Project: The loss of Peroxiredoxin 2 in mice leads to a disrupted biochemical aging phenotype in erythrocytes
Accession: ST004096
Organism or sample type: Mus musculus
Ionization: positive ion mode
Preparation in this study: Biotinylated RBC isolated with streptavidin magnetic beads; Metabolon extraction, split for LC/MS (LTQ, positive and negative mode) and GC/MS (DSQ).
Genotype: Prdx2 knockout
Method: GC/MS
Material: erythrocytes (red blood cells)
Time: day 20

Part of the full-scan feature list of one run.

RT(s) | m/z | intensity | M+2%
884 | 200.3 | 5.8e5 | -
884 | 172.2 | 5.7e5 | -
884 | 229.3 | 5.5e5 | -
884 | 169.1 | 5.4e5 | -
884 | 186.2 | 5.2e5 | -
884 | 324.9 | 5.0e5 | -
884 | 340.5 | 5.0e5 | -
884 | 216.3 | 4.8e5 | -
884 | 228.3 | 4.7e5 | -
884 | 156.2 | 4.7e5 | -
884 | 181.2 | 4.6e5 | -
884 | 325.9 | 4.6e5 | -
884 | 273.3 | 4.4e5 | -
884 | 183.2 | 4.4e5 | -
884 | 141.1 | 4.4e5 | -
884 | 101.0 | 4.3e5 | -
884 | 188.3 | 3.9e5 | -
884 | 195.2 | 3.7e5 | -
884 | 78.1 | 3.7e5 | -
884 | 254.3 | 3.4e5 | -
884 | 190.3 | 3.4e5 | -
884 | 457.3 | 3.4e5 | -
884 | 182.2 | 3.4e5 | -
884 | 178.3 | 3.4e5 | -
884 | 168.1 | 3.4e5 | -
884 | 61.1 | 3.4e5 | -
884 | 192.2 | 3.3e5 | -
884 | 194.3 | 3.3e5 | -
884 | 241.3 | 3.3e5 | -
884 | 231.2 | 3.2e5 | -
884 | 53.1 | 3.1e5 | -
884 | 54.3 | 4.3e5 | -
892 | 206.5 | 7.1e5 | -
918 | 206.1 | 3.5e5 | -
924 | 206.5 | 4.6e5 | -
934 | 72.4 | 3.3e5 | -
935 | 206.3 | 4.6e5 | -
941 | 72.4 | 4.1e5 | -
942 | 133.1 | 3.3e5 | -
952 | 206.2 | 4.0e5 | -
954 | 311.3 | 4.2e5 | 15
965 | 146.7 | 3.5e5 | -
966 | 72.5 | 4.9e5 | -
976 | 206.2 | 4.6e5 | -
978 | 72.4 | 3.8e5 | -
983 | 311.3 | 6.5e5 | -
992 | 206.2 | 3.6e5 | -
995 | 206.1 | 3.7e5 | -
1011 | 72.5 | 4.8e5 | -
1020 | 206.2 | 3.4e5 | -
1027 | 206.1 | 5.0e5 | -
1034 | 206.2 | 3.9e5 | -
1041 | 206.3 | 3.9e5 | -
1045 | 72.6 | 7.2e5 | -
1047 | 146.7 | 3.2e5 | -
1048 | 72.3 | 3.4e5 | -
1058 | 72.6 | 6.4e5 | -
1064 | 206.3 | 4.9e5 | -
1070 | 72.5 | 4.0e5 | -
1077 | 72.5 | 6.1e5 | -
